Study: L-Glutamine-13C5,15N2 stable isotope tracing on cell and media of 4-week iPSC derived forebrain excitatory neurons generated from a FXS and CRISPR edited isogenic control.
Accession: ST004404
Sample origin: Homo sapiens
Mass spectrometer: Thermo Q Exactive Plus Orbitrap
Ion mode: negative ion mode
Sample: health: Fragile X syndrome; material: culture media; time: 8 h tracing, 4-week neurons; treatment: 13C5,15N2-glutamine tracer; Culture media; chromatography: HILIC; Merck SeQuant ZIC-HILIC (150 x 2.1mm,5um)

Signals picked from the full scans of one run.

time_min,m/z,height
5.64,182.047,5.0e5
5.64,203.093,5.0e5
5.64,191.057,4.9e5
5.64,174.078,4.9e5
5.64,119.060,4.8e5
5.64,164.082,4.7e5
5.64,243.100,4.5e5
5.64,142.040,4.4e5
5.64,191.093,4.2e5
5.64,178.062,4.1e5
5.64,230.105,4.0e5
5.64,169.051,3.9e5
5.64,158.072,3.6e5
5.64,203.057,3.5e5
5.64,143.035,3.4e5
5.64,226.073,3.4e5
5.64,253.085,3.4e5
5.64,176.082,3.4e5
5.64,185.046,3.3e5
5.64,241.084,3.3e5
5.64,224.094,3.2e5
5.64,251.105,3.0e5
5.64,223.074,3.0e5
5.64,218.104,3.0e5
5.64,147.055,2.9e5
5.64,213.078,2.7e5
5.64,162.030,2.6e5
5.64,117.045,2.5e5
5.64,227.105,2.4e5
5.64,267.101,2.2e5
5.64,244.084,2.2e5
5.64,215.094,2.1e5
5.64,230.068,2.1e5
5.64,269.116,2.1e5
5.64,187.073,1.8e5
5.64,240.099,1.8e5
5.64,236.970,1.7e5
5.71,98.024,1.1e6
5.71,117.020,6.1e5
5.71,98.035,3.4e5
